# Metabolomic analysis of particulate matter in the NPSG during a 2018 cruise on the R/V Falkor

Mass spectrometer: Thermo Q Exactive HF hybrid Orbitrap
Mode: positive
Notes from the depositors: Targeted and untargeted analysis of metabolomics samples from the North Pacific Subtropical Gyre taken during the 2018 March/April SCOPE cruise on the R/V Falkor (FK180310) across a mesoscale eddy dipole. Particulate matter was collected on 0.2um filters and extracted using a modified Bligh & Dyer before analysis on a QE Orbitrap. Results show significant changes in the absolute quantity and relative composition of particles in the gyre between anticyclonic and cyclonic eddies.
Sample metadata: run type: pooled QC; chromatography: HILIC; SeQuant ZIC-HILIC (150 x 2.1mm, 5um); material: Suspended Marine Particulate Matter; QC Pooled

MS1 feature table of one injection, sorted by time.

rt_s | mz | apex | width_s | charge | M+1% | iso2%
917 | 279.159 | 4.7e4 | 6 | - | - | -
917 | 313.165 | 4.7e4 | 9 | - | - | -
917 | 360.238 | 4.4e4 | 77 | - | - | -
919 | 311.186 | 5.3e4 | 43 | - | - | -
920 | 94.547 | 2.7e5 | 17 | - | - | -
920 | 360.202 | 5.0e4 | 42 | - | - | -
923 | 219.990 | 1.8e5 | 5 | - | - | -
923 | 99.092 | 5.9e4 | 7 | - | - | -
923 | 136.087 | 5.4e4 | 7 | - | - | -
924 | 95.049 | 7.0e4 | 15 | - | - | -
926 | 94.546 | 3.0e5 | 21 | - | - | -
926 | 143.067 | 4.9e4 | 57 | - | - | -
926 | 112.084 | 4.6e4 | 54 | - | - | -
927 | 96.958 | 2.7e5 | 4 | - | - | -
927 | 103.087 | 1.7e5 | 4 | - | - | -
927 | 130.098 | 1.1e5 | 9 | - | - | -
927 | 117.103 | 4.8e4 | 9 | - | - | -
927 | 287.149 | 4.3e4 | 9 | - | - | -
931 | 185.026 | 6.2e4 | 271 | - | - | -
931 | 125.987 | 4.8e4 | 20 | - | - | -
932 | 227.212 | 4.4e4 | 19 | - | - | -
933 | 140.015 | 4.4e4 | 7 | - | - | -
935 | 314.998 | 1.4e5 | 345 | - | - | -
935 | 141.014 | 4.7e4 | 36 | - | - | -
936 | 240.022 | 1.5e5 | 294 | - | - | -
936 | 113.097 | 4.9e4 | 48 | - | - | -
937 | 337.205 | 4.4e4 | 7 | - | - | -
938 | 95.050 | 7.7e4 | 29 | - | - | -
938 | 394.244 | 5.4e4 | 200 | - | - | -
939 | 94.546 | 2.9e5 | 15 | - | - | -
940 | 245.139 | 5.2e4 | 129 | - | - | -
943 | 173.081 | 4.7e4 | 50 | - | - | -
946 | 94.546 | 2.7e5 | 9 | - | - | -
946 | 154.005 | 5.2e4 | 62 | - | - | -
946 | 187.144 | 4.7e4 | 89 | - | - | -
946 | 179.074 | 7.2e4 | 26 | - | - | -
946 | 173.117 | 4.7e4 | 10 | - | - | -
949 | 126.103 | 2.0e5 | 4 | - | - | -
949 | 117.066 | 1.1e5 | 10 | - | - | -
949 | 136.087 | 6.2e4 | 13 | - | - | -
951 | 277.111 | 5.3e4 | 23 | - | - | -
952 | 125.020 | 6.1e4 | 106 | - | - | -
953 | 171.065 | 1.1e5 | 184 | - | - | -
953 | 140.997 | 6.2e4 | 152 | - | - | -
953 | 231.116 | 4.7e4 | 9 | - | - | -
954 | 94.546 | 2.9e5 | 19 | - | - | -
956 | 177.091 | 4.7e4 | 12 | - | - | -
956 | 224.037 | 5.4e4 | 35 | - | - | -
956 | 297.170 | 4.6e4 | 48 | - | - | -
956 | 179.143 | 4.6e4 | 73 | - | - | -
956 | 196.097 | 4.5e4 | 37 | - | - | -
960 | 324.202 | 9.9e4 | 281 | - | - | -
960 | 242.139 | 5.1e4 | 158 | - | - | -
960 | 272.150 | 4.5e4 | 21 | - | - | -
960 | 153.128 | 4.5e4 | 80 | - | - | -
961 | 95.061 | 3.7e5 | 4 | - | - | -
961 | 122.072 | 3.7e5 | 4 | - | - | -
961 | 126.066 | 3.7e5 | 4 | - | - | -
961 | 62.983 | 3.6e5 | 5 | - | - | -
961 | 125.071 | 3.5e5 | 5 | - | - | -
961 | 127.087 | 3.5e5 | 4 | - | - | -
961 | 99.056 | 3.2e5 | 4 | - | - | -
961 | 110.072 | 3.2e5 | 4 | - | - | -
961 | 99.092 | 3.2e5 | 4 | - | - | -
961 | 89.072 | 3.1e5 | 4 | - | - | -
961 | 111.056 | 3.1e5 | 4 | - | - | -
961 | 85.077 | 2.6e5 | 4 | - | - | -
961 | 219.990 | 2.5e5 | 4 | - | - | -
961 | 117.103 | 2.3e5 | 5 | - | - | -
961 | 102.067 | 2.1e5 | 5 | - | - | -
961 | 152.082 | 2.0e5 | 4 | - | - | -
961 | 166.098 | 1.8e5 | 4 | - | - | -
961 | 125.082 | 1.8e5 | 36 | - | - | -
961 | 272.970 | 1.7e5 | 5 | - | - | -
961 | 116.071 | 1.4e5 | 457 | - | - | -
961 | 139.087 | 1.3e5 | 6 | - | - | -
961 | 98.061 | 1.1e5 | 7 | - | - | -
961 | 165.114 | 1.0e5 | 9 | - | - | -
961 | 123.092 | 1.0e5 | 12 | - | - | -
961 | 101.108 | 9.0e4 | 6 | - | - | -
961 | 153.102 | 7.5e4 | 33 | - | - | -
961 | 84.045 | 5.9e4 | 36 | - | - | -
961 | 114.055 | 5.5e4 | 8 | - | - | -
961 | 223.021 | 5.2e4 | 7 | - | - | -
961 | 266.160 | 4.5e4 | 44 | - | - | -
962 | 167.047 | 1.5e5 | 254 | - | - | -
967 | 94.547 | 2.8e5 | 20 | - | - | -
967 | 225.149 | 4.5e4 | 27 | - | - | -
968 | 350.181 | 4.4e4 | 6 | - | - | -
969 | 224.128 | 4.6e4 | 77 | - | - | -
970 | 294.191 | 6.3e4 | 232 | - | - | -
971 | 147.113 | 8.2e4 | 27 | - | - | -
972 | 185.154 | 4.8e4 | 114 | - | - | -
972 | 165.114 | 4.3e4 | 53 | - | - | -
973 | 94.547 | 2.7e5 | 16 | - | - | -
976 | 128.954 | 1.5e5 | 4 | - | - | -
976 | 186.944 | 8.1e4 | 7 | - | - | -
980 | 95.049 | 6.7e4 | 9 | - | - | -
980 | 84.081 | 5.1e4 | 63 | - | - | -
981 | 83.050 | 4.4e4 | 66 | - | - | -
